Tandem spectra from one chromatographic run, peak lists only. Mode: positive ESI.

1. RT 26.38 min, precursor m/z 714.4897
714.490 999
309.280 61
310.283 15

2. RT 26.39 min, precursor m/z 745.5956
745.597 999
714.491 155
714.992 94
715.493 33

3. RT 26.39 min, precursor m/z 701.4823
701.483 999
283.264 28
309.280 19
699.567 13
90.977 10
310.284 6
226.952 6

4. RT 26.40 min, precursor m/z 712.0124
309.280 999
310.284 201
81.070 42
712.011 38
95.086 38
265.253 35
311.287 34
709.471 34
97.102 33
69.070 32
271.152 31
709.971 31
265.963 29
83.086 26
93.070 24
393.213 23
699.471 21

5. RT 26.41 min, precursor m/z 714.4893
714.491 999
309.280 58
310.283 18

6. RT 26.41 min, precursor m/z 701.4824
701.483 999
283.264 20
309.280 16
226.953 13
699.569 10
310.283 6
362.929 5
90.977 5

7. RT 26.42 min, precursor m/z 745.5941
745.596 999
714.490 166
714.992 112
715.494 36

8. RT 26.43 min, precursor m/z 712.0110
309.280 999
310.284 254
83.086 49
709.474 48
712.013 44
709.971 42
97.102 41
81.070 40
271.153 40
69.070 39
265.965 38
710.471 32
95.086 32
393.212 30
265.256 26

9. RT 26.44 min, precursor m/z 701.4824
701.483 999
309.280 26
283.265 22
226.953 14
699.564 8
310.284 7
284.267 6

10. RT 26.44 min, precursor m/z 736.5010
736.504 999
701.482 619
701.986 566
702.488 230
309.282 94
702.986 87
441.306 52

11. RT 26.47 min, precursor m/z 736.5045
736.504 999
701.984 161
701.483 149
702.485 60
309.280 41
702.990 34

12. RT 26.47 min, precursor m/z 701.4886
701.483 999
283.264 22
309.280 20
699.564 18
226.952 11
90.977 9
362.929 7

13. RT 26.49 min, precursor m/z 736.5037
736.503 999
701.482 55
309.280 44
701.984 38
702.484 18
310.284 11
441.308 11

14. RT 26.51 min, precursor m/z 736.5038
736.503 999
309.280 52
310.283 11
701.479 9
701.983 7

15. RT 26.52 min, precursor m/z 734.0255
309.279 999
310.283 221
701.482 80
69.070 49

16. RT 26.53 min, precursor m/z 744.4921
744.491 999
742.615 201
714.490 110
265.963 70

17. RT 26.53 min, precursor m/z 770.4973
736.502 999
737.005 950
737.507 351
738.008 112

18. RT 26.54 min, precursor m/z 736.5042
736.504 999
309.280 60
310.284 14

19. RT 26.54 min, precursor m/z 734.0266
309.280 999
310.284 195
734.023 70
95.086 59
81.070 50
83.086 47
311.288 35
69.070 34

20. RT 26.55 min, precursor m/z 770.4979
736.504 999
737.005 906
737.508 422
738.009 155
738.508 52
226.951 27

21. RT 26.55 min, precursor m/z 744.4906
744.491 999
742.616 124
714.490 59
265.963 48

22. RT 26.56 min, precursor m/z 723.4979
723.495 999
721.642 73
721.548 45
70.065 41
283.265 39
115.086 31

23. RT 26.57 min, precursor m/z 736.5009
736.503 999
309.280 59
310.283 15

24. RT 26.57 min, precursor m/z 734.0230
309.280 999
310.283 210
734.025 70
83.085 35
311.287 31
69.070 29
265.253 29
95.086 27
81.069 26
271.152 25
97.102 23
353.306 21
437.236 21
727.500 21

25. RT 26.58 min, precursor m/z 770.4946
736.503 999
737.003 860
737.505 435
738.009 134
738.511 34

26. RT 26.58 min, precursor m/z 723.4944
723.495 999
721.641 40
283.263 30
309.280 24
70.065 19
115.086 19
721.546 17
721.502 14
284.267 13

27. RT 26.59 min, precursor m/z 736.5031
736.502 999
309.280 66
310.283 19

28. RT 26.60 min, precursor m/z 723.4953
723.495 999
721.641 31
70.065 27
309.279 27
283.264 17
115.086 14
721.549 12
310.283 11

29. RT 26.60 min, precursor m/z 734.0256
309.280 999
310.283 210
734.026 58
69.070 48
95.086 47
271.152 45
83.086 33
265.253 27
67.054 26
732.485 25
311.285 24
315.178 24
81.070 24
393.212 23
109.101 23
727.499 22
93.070 21
699.465 20

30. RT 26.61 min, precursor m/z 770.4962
736.502 999
737.004 843
737.505 368
738.006 125
738.509 39

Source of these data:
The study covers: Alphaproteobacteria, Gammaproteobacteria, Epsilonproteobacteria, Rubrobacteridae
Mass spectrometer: maXis
Preparation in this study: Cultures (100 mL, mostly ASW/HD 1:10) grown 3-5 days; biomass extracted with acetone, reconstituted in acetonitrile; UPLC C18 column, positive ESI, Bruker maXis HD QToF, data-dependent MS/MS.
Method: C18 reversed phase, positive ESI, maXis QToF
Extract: acetone extract of biomass
Material: bacterial cells
Project: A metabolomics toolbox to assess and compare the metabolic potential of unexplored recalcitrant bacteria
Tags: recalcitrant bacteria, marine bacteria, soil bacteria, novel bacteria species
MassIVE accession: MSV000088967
